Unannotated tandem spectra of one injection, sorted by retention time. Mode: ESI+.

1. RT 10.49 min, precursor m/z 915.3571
551.5112:42 604.5443:71 609.8469:52 610.8757:828 611.8799:999 612.8867:539 613.8883:203 615.5390:73 616.5486:162 618.5524:47 814.7145:42 830.7164:256 830.7530:57 855.7502:67 857.7692:58

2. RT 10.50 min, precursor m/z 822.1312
523.4582:95 523.4759:161 549.4871:999 551.5026:581 577.5184:230

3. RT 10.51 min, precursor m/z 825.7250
239.2373:55 551.5016:797 552.5054:999 554.0493:42

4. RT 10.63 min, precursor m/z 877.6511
265.2524:52 576.5066:47 577.5168:811 578.5205:999 603.5327:530 604.5364:738 860.7791:174 875.0024:45

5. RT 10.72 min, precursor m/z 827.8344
551.5009:15 552.5073:66 553.5109:119 554.5132:104 688.6933:13 754.7426:37 825.1822:5 827.8260:999

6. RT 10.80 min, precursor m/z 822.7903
523.5078:596 537.5194:48 549.5226:999 551.5040:148 563.5371:149 577.5194:154 805.7579:167 822.7845:526

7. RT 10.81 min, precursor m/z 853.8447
551.5023:526 552.5054:751 553.5085:41 579.5325:702 580.5361:999 780.7578:70

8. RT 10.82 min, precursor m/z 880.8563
552.5076:58 553.5111:51 577.5198:283 578.5227:818 579.5271:999 580.5375:766 581.5408:799 605.5509:237 606.5543:754 607.5575:898 863.7972:52

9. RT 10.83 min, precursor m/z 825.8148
551.5028:372 552.5059:538 752.7286:102 825.8037:999

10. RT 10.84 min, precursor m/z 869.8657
579.5345:151 580.5374:620 581.5402:999 582.5430:865

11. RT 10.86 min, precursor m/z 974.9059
88.1121:103 577.5140:7 579.5319:32 580.5334:12 603.5291:43 703.5670:21 815.7230:17 816.7525:45 816.7769:13 871.7751:11 872.7311:10 872.7716:29 872.8099:12 873.7870:122 889.7712:12 892.7664:34 915.7365:43 916.7247:7 916.7769:9 939.9478:9 957.8500:11 974.9036:999

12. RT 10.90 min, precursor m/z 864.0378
563.5387:769 564.5424:999 565.5461:130 577.5204:109 578.5234:223 589.5555:399 590.5586:691 591.5629:53 603.5362:104 604.5386:244 846.7994:220

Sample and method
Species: Mus musculus
Sample: genotype: wild type; material: macrophages; method: QTOF positive mode; treatment: palmitate + oleate
Dataset: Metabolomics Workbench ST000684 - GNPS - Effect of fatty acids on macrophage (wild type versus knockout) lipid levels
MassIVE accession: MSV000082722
